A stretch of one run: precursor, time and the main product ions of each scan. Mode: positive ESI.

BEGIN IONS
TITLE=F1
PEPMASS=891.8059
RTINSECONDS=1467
535.6885 47
553.3154 39
575.6873 52
577.7267 253
578.5931 419
590.6429 119
591.4079 682
592.4875 999
593.4526 80
603.4652 328
604.4810 556
617.5075 263
618.4597 690
874.6021 448
END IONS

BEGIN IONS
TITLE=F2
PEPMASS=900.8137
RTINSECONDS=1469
269.1120 39
271.2532 40
289.1148 63
313.2833 54
339.2226 61
577.4628 999
579.4537 365
599.2920 63
601.4372 459
603.4562 213
627.4386 378
865.5382 82
866.0851 43
883.5269 729
END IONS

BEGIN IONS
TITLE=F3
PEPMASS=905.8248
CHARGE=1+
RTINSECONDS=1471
577.4396 127
578.4586 149
580.5422 56
603.4282 242
604.5132 808
605.5035 999
606.4690 941
607.4837 83
630.4379 86
631.4258 289
632.4821 230
870.6392 56
887.5779 114
888.6052 499
END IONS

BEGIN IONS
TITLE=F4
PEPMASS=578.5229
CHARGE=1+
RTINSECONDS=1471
134.9775 135
149.0313 125
165.1090 90
239.0165 326
240.0110 126
247.1557 323
248.1828 141
265.2016 999
266.1840 474
313.2244 175
314.2294 108
321.1841 143
503.4950 104
504.4193 119
END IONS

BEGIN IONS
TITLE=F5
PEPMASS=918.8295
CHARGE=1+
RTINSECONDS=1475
577.4164 157
578.4112 327
590.8139 609
603.5113 365
604.6293 501
605.4871 386
617.6364 69
618.5411 999
619.5493 707
620.5142 147
621.5924 113
630.4149 136
872.7811 125
901.8536 259
END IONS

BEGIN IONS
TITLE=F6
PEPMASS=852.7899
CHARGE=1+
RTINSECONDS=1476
551.4578 161
552.4442 410
553.4999 197
577.4236 320
578.4152 999
579.4635 612
834.5476 43
835.5437 67
END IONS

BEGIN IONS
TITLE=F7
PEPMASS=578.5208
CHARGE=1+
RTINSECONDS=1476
134.9792 144
149.0238 111
150.9577 84
162.9657 87
239.0624 312
240.0906 118
247.1414 279
248.1361 146
265.1584 999
266.1726 536
313.2063 206
314.1898 126
321.1842 137
504.4295 136
END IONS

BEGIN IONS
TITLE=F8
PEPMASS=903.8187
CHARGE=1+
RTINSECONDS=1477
575.4494 74
576.4941 52
577.4844 77
578.4125 80
601.5666 82
602.4985 74
603.4572 999
604.4560 838
605.6095 62
606.4844 52
629.4558 155
630.4938 115
885.6001 144
886.5951 345
END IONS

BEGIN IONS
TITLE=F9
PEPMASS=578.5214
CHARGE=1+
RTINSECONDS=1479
134.9913 113
149.0360 118
151.0232 106
165.0117 88
239.0258 271
240.0591 89
247.1580 246
248.1762 112
265.1536 999
266.1871 429
313.2167 142
314.2405 84
321.2108 128
504.5036 97
END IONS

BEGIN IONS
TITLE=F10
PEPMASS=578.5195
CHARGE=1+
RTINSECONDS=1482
135.0899 115
149.0105 127
165.0548 78
239.0190 310
240.1260 112
247.1803 281
248.0855 119
265.1429 999
266.1798 394
313.1781 165
314.2480 139
321.2064 148
322.2229 91
504.4550 116
END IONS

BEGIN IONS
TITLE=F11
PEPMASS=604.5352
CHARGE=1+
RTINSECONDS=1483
148.9831 108
163.0024 50
165.1441 41
191.0889 40
247.1208 249
248.2581 110
265.1749 999
266.1609 330
321.2170 134
322.2516 85
339.2311 209
340.2311 146
529.4271 85
530.4456 113
END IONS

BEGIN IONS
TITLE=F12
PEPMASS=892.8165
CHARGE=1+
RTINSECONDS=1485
577.5361 152
578.4792 451
579.5385 307
589.6363 79
591.5322 302
592.5496 890
593.6052 999
604.2493 254
604.8722 204
605.7032 363
617.5092 66
618.6124 539
619.5831 424
875.7290 518
END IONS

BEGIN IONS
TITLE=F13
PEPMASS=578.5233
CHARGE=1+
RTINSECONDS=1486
134.9806 113
148.9988 145
165.0143 77
239.0563 270
240.1372 136
247.1603 250
248.1879 144
265.1692 999
266.1886 513
313.1931 224
314.2971 119
321.2137 143
322.1968 94
504.4270 103
END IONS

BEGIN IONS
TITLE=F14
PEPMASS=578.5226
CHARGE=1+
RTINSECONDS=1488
134.9990 137
149.0153 92
151.0331 104
239.0582 302
240.0536 90
247.1552 268
248.1958 85
265.1792 999
266.1711 334
313.1855 168
314.2115 86
321.2058 131
503.3815 85
504.4139 89
END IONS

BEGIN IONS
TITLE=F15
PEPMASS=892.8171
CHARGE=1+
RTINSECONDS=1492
564.6984 118
576.5457 96
578.4782 205
579.5067 169
592.5200 999
593.4989 735
603.6912 200
604.3262 289
605.6752 116
617.3431 151
618.4787 348
619.5435 591
874.3927 91
875.5591 183
END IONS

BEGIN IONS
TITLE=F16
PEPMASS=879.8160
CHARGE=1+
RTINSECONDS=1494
551.4347 47
577.4457 789
578.5008 516
579.4760 840
580.4825 199
603.4763 37
604.5242 218
605.4969 999
606.4910 286
861.6306 193
862.6194 70
END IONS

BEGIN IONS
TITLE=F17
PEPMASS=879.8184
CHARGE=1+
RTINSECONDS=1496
551.4269 48
552.5775 21
577.4355 804
578.4770 402
579.4694 657
580.4760 164
603.6508 24
604.5234 107
605.4522 999
606.5161 248
861.4651 113
862.0065 37
862.7072 55
END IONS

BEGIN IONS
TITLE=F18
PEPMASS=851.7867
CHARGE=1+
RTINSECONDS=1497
551.5103 251
552.4234 345
577.4334 579
578.4261 999
834.4700 90
END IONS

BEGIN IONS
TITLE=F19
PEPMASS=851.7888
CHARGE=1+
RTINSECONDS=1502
551.5312 141
552.4218 426
576.2597 23
577.4119 370
578.4414 999
580.8477 22
834.0740 28
834.7193 149
END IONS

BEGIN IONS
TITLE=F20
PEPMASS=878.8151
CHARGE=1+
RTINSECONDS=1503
551.3993 52
577.4342 999
578.4584 644
579.4604 584
603.4971 163
604.4825 411
605.4883 839
860.5098 112
861.5854 167
END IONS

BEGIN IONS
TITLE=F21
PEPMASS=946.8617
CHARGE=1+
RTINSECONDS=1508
247.1859 264
261.1380 119
340.1818 55
484.1818 60
577.8127 284
578.4774 458
579.2234 146
580.3585 234
606.6148 999
636.3175 108
637.7273 85
900.7033 376
929.5455 71
END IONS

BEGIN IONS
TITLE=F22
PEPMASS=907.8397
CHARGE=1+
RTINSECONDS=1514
577.4556 233
578.4811 659
579.4541 999
580.4869 594
604.5220 258
605.4836 538
606.4741 765
607.5093 939
608.5259 697
631.5273 105
632.4429 349
633.5687 905
634.5164 813
890.4760 738
END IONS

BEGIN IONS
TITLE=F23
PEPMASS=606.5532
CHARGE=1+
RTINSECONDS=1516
149.0165 149
239.0557 113
247.1760 284
265.1711 999
266.2067 257
267.1180 237
275.1936 134
293.1881 468
294.2389 118
321.2234 194
341.2462 211
349.2803 123
531.4979 153
532.4482 97
END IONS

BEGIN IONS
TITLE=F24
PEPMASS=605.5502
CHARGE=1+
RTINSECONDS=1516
149.0899 119
151.0049 99
165.0164 120
247.1452 344
265.1570 999
266.2429 132
267.1432 198
275.1281 125
293.1526 396
321.2035 128
325.3730 75
341.2611 285
349.2073 113
531.4435 216
END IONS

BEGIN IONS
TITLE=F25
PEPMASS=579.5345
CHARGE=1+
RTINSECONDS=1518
137.0547 250
151.0015 236
165.0191 263
221.0831 138
239.0618 999
240.1577 221
248.1987 197
249.2270 149
265.1602 741
266.1928 807
267.1461 680
314.2331 145
322.1058 165
504.3970 170
END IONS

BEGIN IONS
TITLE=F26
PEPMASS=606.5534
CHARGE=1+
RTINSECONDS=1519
149.0088 102
150.9734 101
163.0326 89
247.1578 245
248.1727 86
265.1607 999
266.1959 259
267.1196 209
275.2019 115
293.1984 429
321.1958 159
341.2930 176
349.2083 118
531.4307 151
END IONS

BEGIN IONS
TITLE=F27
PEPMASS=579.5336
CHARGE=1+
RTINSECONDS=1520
137.0170 278
150.9789 229
165.0062 183
221.0744 125
239.0729 999
240.1100 171
247.1376 193
248.1791 200
249.1159 166
253.2189 146
265.2173 701
266.1823 783
267.1442 603
314.2721 122
END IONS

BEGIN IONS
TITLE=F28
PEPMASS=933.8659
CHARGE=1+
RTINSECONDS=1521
577.3970 94
578.5220 125
579.4545 90
603.3916 193
604.4882 213
605.4999 521
606.5432 419
631.5964 151
632.5016 397
633.4746 999
634.5161 701
659.6235 241
660.4952 368
916.6071 875
END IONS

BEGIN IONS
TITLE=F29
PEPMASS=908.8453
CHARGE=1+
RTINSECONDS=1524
579.4277 880
580.4853 675
581.4876 220
605.5229 319
606.4844 453
607.5131 999
608.4843 838
609.5621 475
626.5852 294
633.4097 560
634.4244 720
635.5342 419
636.5839 255
891.3358 395
END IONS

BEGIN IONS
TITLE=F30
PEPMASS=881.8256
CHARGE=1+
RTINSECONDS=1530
265.3222 48
577.4133 229
578.5300 402
579.5023 910
580.5051 999
581.4600 557
582.4218 287
599.3821 481
603.3961 84
606.4944 524
607.4800 897
608.5015 716
625.6340 423
864.6276 146
END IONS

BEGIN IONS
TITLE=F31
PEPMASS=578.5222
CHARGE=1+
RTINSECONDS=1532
134.9781 125
149.0100 91
150.9934 77
165.0099 68
239.0381 313
240.0648 67
247.1750 264
248.1920 83
265.1662 999
266.1636 307
313.1888 172
321.2196 164
503.4382 89
504.3539 79
END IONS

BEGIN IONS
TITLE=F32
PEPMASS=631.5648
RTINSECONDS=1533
149.0437 95
162.9931 82
177.0021 82
247.1334 215
263.1079 74
265.1725 711
275.1941 266
293.1907 999
319.2067 132
321.2493 142
339.2656 220
349.2938 253
367.2281 200
557.4870 324
END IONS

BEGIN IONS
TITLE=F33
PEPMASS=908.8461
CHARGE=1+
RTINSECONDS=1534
577.5220 365
578.4225 735
579.4761 819
580.4717 330
581.3858 180
605.5244 250
606.4629 415
607.4598 546
608.5133 652
609.5147 642
633.4168 375
634.5576 999
635.6111 938
891.3394 283
END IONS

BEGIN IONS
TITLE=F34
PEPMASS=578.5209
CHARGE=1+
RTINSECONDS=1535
134.9962 134
149.0329 135
150.9937 96
239.0620 319
240.0289 88
247.1207 278
248.1839 91
265.1903 999
266.1826 380
313.2296 202
314.3158 80
321.1833 185
503.3970 107
504.5454 100
END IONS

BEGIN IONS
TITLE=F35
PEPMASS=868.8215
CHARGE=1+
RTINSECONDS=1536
264.2597 24
567.2938 31
579.5239 348
580.4936 896
581.5621 999
612.7019 33
END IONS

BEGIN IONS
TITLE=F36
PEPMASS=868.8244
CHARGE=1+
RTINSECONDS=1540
579.5007 480
580.4715 999
581.4911 186
END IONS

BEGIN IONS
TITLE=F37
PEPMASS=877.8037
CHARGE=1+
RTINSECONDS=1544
576.4232 43
577.4327 271
578.4028 990
595.5483 25
597.6554 78
601.6129 54
603.4141 878
604.4011 999
860.4807 349
END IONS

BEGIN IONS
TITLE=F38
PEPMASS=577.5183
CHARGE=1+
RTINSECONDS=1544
134.9725 108
137.0768 52
149.0590 92
150.9506 85
162.9466 57
165.0520 66
177.0283 30
221.1314 34
239.0126 276
247.1146 237
265.1548 999
313.2337 225
321.2427 141
503.3950 121
END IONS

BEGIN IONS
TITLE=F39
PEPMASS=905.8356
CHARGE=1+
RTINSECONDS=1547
342.3251 265
577.1507 203
577.7097 244
578.5406 837
603.4203 199
604.5212 211
605.4943 709
606.3907 999
606.9030 312
631.5618 452
632.5212 949
648.6942 239
888.0840 250
888.7709 235
END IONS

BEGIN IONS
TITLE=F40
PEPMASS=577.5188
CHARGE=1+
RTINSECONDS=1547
135.0026 110
136.9513 64
148.9848 114
150.9970 113
163.0180 59
164.9963 80
177.0680 44
221.1279 49
239.0295 303
247.1762 243
265.1782 999
313.2125 259
321.2092 173
503.3910 130
END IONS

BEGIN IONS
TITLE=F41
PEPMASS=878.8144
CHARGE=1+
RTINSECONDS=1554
551.4200 25
577.3800 760
578.4655 329
579.4453 652
603.4843 62
604.4766 253
605.5700 999
861.5906 288
END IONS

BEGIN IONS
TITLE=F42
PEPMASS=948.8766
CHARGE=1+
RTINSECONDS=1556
579.4809 286
580.5994 696
592.5887 109
607.5455 51
608.3297 232
609.4939 86
616.6364 40
648.4545 39
675.5455 51
678.6212 296
888.7007 999
889.3167 77
902.7311 150
931.6865 106
END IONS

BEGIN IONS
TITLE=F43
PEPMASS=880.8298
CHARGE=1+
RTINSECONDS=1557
551.4497 382
577.4808 160
578.5035 424
579.4786 814
580.4772 270
581.5948 59
605.4802 221
606.5395 455
607.4892 999
862.4681 46
863.6975 20
END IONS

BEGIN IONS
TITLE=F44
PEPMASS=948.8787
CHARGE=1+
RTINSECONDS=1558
264.1818 46
575.6907 110
578.6364 51
579.4508 372
580.4409 999
603.6879 146
604.6805 166
605.6364 56
608.6364 50
648.6364 44
710.9192 242
888.5758 697
902.4958 114
END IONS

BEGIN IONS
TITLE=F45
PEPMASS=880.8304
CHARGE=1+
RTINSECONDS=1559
551.4234 443
577.4977 174
578.5265 369
579.4597 829
580.5017 257
581.4717 48
605.4758 141
606.5331 413
607.4869 999
862.3544 39
862.8607 24
END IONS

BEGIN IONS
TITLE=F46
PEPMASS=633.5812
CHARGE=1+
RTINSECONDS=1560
148.9883 90
165.0857 74
239.0549 64
247.1301 284
264.1698 65
265.1816 999
277.2368 106
293.2227 178
295.2321 128
303.2037 101
321.2385 510
369.2714 284
377.3576 138
559.4362 204
END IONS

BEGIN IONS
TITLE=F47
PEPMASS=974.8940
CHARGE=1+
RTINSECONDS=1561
265.0909 28
577.5231 191
578.3460 191
580.2298 56
606.6337 76
608.7182 157
633.5814 234
634.5132 372
662.3636 22
690.7273 22
734.6829 66
928.7407 999
946.5967 48
947.1356 57
END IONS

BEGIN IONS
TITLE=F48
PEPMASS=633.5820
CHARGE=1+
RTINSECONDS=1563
149.1707 82
150.9443 68
165.0785 73
177.0379 58
247.1460 321
265.1838 999
277.1759 79
293.1789 158
295.1405 160
303.2389 120
321.2463 475
369.3582 244
377.2526 137
559.4775 229
END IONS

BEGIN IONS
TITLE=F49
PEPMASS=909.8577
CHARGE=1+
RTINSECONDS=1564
578.4440 414
579.4134 947
580.4531 591
599.3848 165
607.5692 203
608.5123 369
609.4802 468
610.5278 371
627.5499 278
634.4503 412
635.4938 999
636.6356 917
653.5243 301
892.4987 178
END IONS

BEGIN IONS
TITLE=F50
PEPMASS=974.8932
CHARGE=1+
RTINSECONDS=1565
578.5115 689
605.5455 47
633.8182 48
634.5109 375
718.8182 47
928.8459 999
946.6174 284
949.7745 96
END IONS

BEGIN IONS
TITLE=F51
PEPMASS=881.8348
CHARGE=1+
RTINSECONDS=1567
551.4866 452
552.4564 48
578.5124 39
579.4861 752
580.5284 102
581.4932 23
599.4630 42
606.5147 40
607.4548 999
608.4877 114
625.4521 25
END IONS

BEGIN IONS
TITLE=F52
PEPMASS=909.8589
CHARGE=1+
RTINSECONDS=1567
578.5042 282
579.4462 999
580.4530 662
606.5081 163
607.4678 302
608.4801 399
609.5334 519
610.4924 305
627.4681 221
634.4937 523
635.5270 950
636.5775 850
653.4739 424
892.3733 255
END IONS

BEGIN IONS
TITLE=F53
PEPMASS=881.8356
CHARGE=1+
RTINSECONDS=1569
551.4769 398
552.3840 23
578.4800 27
579.4761 663
580.5109 56
581.4687 22
599.5003 24
606.5385 29
607.4628 999
608.4671 53
END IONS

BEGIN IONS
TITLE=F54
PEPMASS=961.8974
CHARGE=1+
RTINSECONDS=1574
603.3682 383
604.8542 241
606.5371 168
607.5229 157
632.5613 178
633.4856 511
659.5952 212
660.7194 296
661.5021 999
662.5352 922
688.8935 154
901.3203 225
944.3433 346
945.0490 232
END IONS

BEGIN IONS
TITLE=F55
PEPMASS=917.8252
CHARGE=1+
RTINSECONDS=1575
392.2764 102
530.4770 224
578.5425 101
579.8688 74
603.5527 322
604.5157 540
605.6804 585
632.5895 74
633.6878 249
659.5156 200
660.4928 723
661.0259 108
661.5747 999
899.9503 194
END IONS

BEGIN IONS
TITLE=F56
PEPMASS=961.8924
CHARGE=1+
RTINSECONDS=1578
341.1711 240
579.3541 305
603.9464 203
606.5325 999
607.2253 332
634.4042 157
649.7273 87
657.5087 121
660.8093 545
662.8207 793
705.3447 401
874.4186 140
901.7817 266
944.9078 199
END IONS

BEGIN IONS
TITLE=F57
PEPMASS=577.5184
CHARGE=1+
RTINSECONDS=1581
134.9474 99
136.9828 47
149.0327 130
151.0457 68
163.0600 37
165.0168 81
177.0145 42
221.1224 56
239.0193 284
247.1549 269
265.1835 999
313.2184 212
321.1774 189
503.4145 129
END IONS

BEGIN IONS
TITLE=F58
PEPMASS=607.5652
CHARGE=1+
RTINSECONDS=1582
150.9355 333
164.9947 270
179.1535 137
193.0967 117
221.1719 233
239.0615 999
265.1772 326
266.2222 283
267.0643 465
277.2637 249
293.2840 119
295.1814 711
313.2187 143
351.3681 268
END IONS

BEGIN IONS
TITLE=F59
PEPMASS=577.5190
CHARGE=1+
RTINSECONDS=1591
134.9846 107
136.9746 55
149.0350 99
150.9896 88
163.1459 66
165.0309 67
221.0857 49
238.9823 292
247.1582 304
265.1317 999
297.2764 36
313.1927 194
321.2485 168
503.4173 123
END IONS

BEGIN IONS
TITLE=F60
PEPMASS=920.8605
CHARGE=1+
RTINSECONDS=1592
577.4206 877
578.1895 29
579.4293 27
591.4298 332
593.4911 37
605.4698 123
607.6036 41
619.4548 164
620.5181 42
621.4982 723
633.4893 340
646.5782 32
647.5077 999
903.5742 122
END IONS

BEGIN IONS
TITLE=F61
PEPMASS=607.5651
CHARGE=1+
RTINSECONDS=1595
150.9980 225
165.0106 193
179.0524 140
221.1496 139
239.0034 999
247.1866 104
265.1810 221
266.2061 382
267.1295 248
277.3145 171
295.1182 594
297.2440 120
351.2807 99
353.4263 102
END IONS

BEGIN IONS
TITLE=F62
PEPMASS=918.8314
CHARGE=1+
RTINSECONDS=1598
563.3287 158
577.5701 636
578.5338 370
605.5449 262
619.5883 999
631.7693 163
633.4060 271
636.8644 228
645.1948 203
645.7394 492
661.6867 249
662.5542 435
901.2334 399
902.0506 235
END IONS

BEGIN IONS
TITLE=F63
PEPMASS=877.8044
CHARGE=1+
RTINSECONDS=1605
575.3602 21
576.4064 22
577.4855 897
578.4401 999
603.4399 515
604.4435 575
605.4227 22
859.6513 97
860.6359 258
END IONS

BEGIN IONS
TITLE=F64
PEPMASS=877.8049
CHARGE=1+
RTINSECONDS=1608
575.4533 21
577.4178 760
578.4465 999
603.4733 479
604.4670 542
859.4626 26
860.5356 252
END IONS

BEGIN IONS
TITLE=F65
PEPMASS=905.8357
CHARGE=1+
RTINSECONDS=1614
576.4151 120
577.5239 272
578.5129 888
579.4495 106
599.5794 113
604.4662 274
605.5831 477
606.4869 999
623.4700 205
631.5970 470
632.5284 570
649.4962 140
887.9448 125
888.5908 227
END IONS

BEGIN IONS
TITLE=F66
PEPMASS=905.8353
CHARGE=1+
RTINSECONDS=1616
576.3811 69
577.3754 370
578.4081 309
599.3742 66
601.7034 192
604.3605 757
605.5350 742
606.4984 563
623.5916 716
625.5368 210
631.4764 446
632.5633 999
649.3493 355
888.5786 398
END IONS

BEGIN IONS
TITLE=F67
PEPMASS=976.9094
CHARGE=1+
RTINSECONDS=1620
579.7816 356
598.9079 232
605.5417 507
617.1392 137
635.5515 265
636.6287 541
655.4947 141
676.5519 196
677.8658 254
720.5077 125
909.0522 125
930.7453 999
940.7339 166
959.5885 265
END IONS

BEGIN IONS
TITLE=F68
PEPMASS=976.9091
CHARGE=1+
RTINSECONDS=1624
283.1400 169
578.7677 149
579.6251 235
580.5409 373
608.7052 307
629.3257 104
631.5833 107
635.5840 111
636.5434 236
676.7794 342
679.4069 102
930.7800 999
940.8597 114
948.2322 100
END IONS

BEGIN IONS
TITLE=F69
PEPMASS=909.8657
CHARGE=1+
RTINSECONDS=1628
551.4633 182
552.5138 56
578.5170 70
579.4999 820
580.5017 203
599.4883 51
607.5158 717
608.5096 286
609.5204 46
627.4711 50
634.5535 55
635.5200 999
636.5441 358
653.4159 44
END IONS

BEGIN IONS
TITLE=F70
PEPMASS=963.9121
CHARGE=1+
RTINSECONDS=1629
578.4644 308
604.4341 353
605.5262 579
606.5273 330
633.5138 333
634.5694 445
635.5723 314
636.5897 321
661.6405 393
662.6188 684
663.5613 999
664.5244 861
690.6800 323
946.7946 593
END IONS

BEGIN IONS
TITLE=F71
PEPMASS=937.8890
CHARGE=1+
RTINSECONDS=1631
578.5026 750
579.5038 923
580.4490 469
607.4585 519
625.5662 450
635.5579 619
636.5715 676
637.5265 719
638.6343 419
655.5162 850
662.4330 643
663.4292 999
664.5636 980
681.4288 520
END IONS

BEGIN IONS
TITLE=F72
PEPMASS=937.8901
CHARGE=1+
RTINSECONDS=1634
578.4439 448
579.4858 705
580.4620 437
599.4482 416
607.5440 390
625.5016 452
635.5074 359
636.5623 483
637.5465 559
638.5259 383
655.4540 999
663.5275 764
664.6202 665
681.5100 734
END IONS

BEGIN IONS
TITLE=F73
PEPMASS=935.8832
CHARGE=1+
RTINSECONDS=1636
577.4332 999
578.4182 387
579.4916 61
605.5272 462
606.5326 171
607.4924 81
633.4903 464
634.5785 215
635.5648 670
636.5280 269
661.5618 977
662.5771 400
917.5938 91
918.6050 80
END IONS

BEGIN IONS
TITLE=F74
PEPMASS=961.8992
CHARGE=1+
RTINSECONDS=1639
577.5151 160
578.4736 200
603.4689 278
604.4747 355
631.4670 187
632.5063 331
633.5102 206
634.4904 331
660.5565 237
661.5849 576
662.5278 999
687.5713 185
688.5262 321
944.5821 363
END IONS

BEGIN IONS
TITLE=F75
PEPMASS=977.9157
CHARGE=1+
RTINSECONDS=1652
233.1335 204
606.6003 179
620.6873 227
646.6241 283
649.3666 201
662.7274 337
676.6815 699
677.5551 814
678.6097 999
704.6962 418
713.5927 206
931.4042 522
941.7742 174
960.7122 738
END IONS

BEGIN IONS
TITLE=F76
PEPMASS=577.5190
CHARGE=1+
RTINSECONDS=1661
134.9738 91
137.0363 47
149.0271 111
150.9781 66
163.0895 45
165.1513 50
177.0617 36
221.2027 39
239.0632 268
247.1523 286
265.1603 999
313.2417 226
321.2871 145
503.3252 101
END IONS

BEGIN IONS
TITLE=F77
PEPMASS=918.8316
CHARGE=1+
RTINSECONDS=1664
575.3755 110
577.5563 487
589.4790 167
591.6211 267
603.5031 284
617.5156 127
619.6149 999
631.5846 281
633.6390 207
634.7043 268
645.4784 578
872.7165 134
900.8976 147
901.6041 188
END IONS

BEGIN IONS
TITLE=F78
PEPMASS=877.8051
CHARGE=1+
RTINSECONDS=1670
576.6696 39
577.4579 999
578.4606 470
603.4623 565
604.4511 330
859.6190 132
860.5430 108
END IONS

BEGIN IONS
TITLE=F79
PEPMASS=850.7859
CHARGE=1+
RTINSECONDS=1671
550.9918 24
551.6113 334
576.9361 123
577.4462 999
833.1821 33
833.7560 31
END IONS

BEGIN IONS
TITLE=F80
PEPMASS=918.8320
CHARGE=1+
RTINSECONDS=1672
577.4206 619
591.3018 203
591.8583 171
603.5557 221
605.5717 158
617.4317 141
619.6129 999
631.5115 274
633.5038 113
634.8624 92
645.5856 590
872.6511 92
900.8662 108
901.7524 426
END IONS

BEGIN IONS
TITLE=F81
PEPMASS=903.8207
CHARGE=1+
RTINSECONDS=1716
313.1452 51
576.5391 175
577.4125 161
578.4391 120
599.4943 318
603.4064 363
604.5201 999
621.5922 76
623.2900 168
629.3991 221
630.7599 67
647.5688 198
868.8121 112
886.6378 473
END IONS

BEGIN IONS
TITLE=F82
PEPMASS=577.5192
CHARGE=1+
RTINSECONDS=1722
134.9931 128
137.0210 50
148.9910 115
151.0806 68
162.9762 59
165.1221 73
176.9799 55
221.1508 57
239.0529 324
247.1243 254
265.1948 999
313.2363 223
321.2246 141
503.3835 119
END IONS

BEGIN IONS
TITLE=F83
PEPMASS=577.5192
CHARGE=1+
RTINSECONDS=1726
135.0547 111
136.9612 63
149.0061 124
151.0573 103
163.0936 75
165.1192 60
177.1180 40
221.2185 45
239.0246 279
247.1613 263
265.1565 999
313.2072 229
321.2402 170
503.3935 125
END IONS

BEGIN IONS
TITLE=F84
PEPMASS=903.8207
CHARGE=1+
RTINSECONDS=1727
576.5910 74
577.4423 128
597.5428 133
599.4993 54
603.3812 641
604.5220 999
606.4113 66
621.4092 81
623.4568 85
630.5990 61
646.7640 57
647.6936 142
819.5900 54
886.8206 192
END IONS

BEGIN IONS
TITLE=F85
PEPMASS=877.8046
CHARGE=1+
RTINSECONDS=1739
577.4751 689
578.4766 999
595.5600 31
603.5177 400
604.5463 689
606.6518 25
860.5176 284
END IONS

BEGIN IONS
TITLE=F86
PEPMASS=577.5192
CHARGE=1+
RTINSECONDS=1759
134.9891 113
137.0706 80
149.1044 111
150.9922 65
163.0442 70
165.0449 84
221.2127 35
239.0380 265
247.1937 279
265.1688 999
297.2907 33
313.2044 235
321.3593 159
503.5246 116
END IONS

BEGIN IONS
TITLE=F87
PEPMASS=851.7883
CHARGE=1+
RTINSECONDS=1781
192.1371 51
294.6801 69
551.4929 245
552.5035 338
569.6374 105
571.3231 66
577.4714 443
578.5673 999
579.2263 60
595.4962 420
597.5049 255
606.6791 66
621.4545 30
834.3224 48
END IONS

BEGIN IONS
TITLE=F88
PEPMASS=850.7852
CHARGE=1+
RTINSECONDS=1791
311.3581 63
551.6069 356
577.3784 999
594.5959 31
745.7432 98
789.6021 25
833.7537 142
END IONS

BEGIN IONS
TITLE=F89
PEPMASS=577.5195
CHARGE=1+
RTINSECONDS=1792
135.0818 128
137.0994 56
149.0014 111
151.1041 81
163.0092 78
165.0676 56
221.1054 41
239.0292 316
247.1661 307
265.1652 999
297.2167 43
313.2107 235
321.2615 156
503.5279 120
END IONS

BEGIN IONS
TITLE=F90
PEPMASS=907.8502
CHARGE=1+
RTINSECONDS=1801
577.3323 205
578.4691 177
597.4434 69
599.3936 69
603.5331 321
605.5397 37
607.6213 140
608.6128 226
623.6319 116
625.4605 999
633.4914 151
634.6427 190
651.5146 148
887.0490 30
END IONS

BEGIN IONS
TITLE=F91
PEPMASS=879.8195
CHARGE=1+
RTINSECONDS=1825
575.4144 209
577.4158 288
578.5208 439
579.4174 390
580.4791 229
597.3980 999
599.3973 434
601.5503 103
603.5898 83
605.4959 296
606.4109 396
623.4672 824
625.5668 163
862.4597 138
END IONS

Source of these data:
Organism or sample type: Mus musculus
Instrument: LTQ-FT Thermo Scientific
Preparation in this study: Lipid droplets isolated from mouse liver, lipids extracted, diluted 1:50 for TG and 1:3 for phospholipids; reverse-phase C18 UHPLC (Hypersil GOLD) with positive ESI on LTQ-FT Ultra.
Treatment: fed high-fat diet
Material: hepatocyte lipid droplets
Genotype: wild type
Method: phospholipid positive mode LC-MS, FT-ICR
Study: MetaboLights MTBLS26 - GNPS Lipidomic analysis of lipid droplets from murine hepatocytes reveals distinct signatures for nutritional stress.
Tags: murine
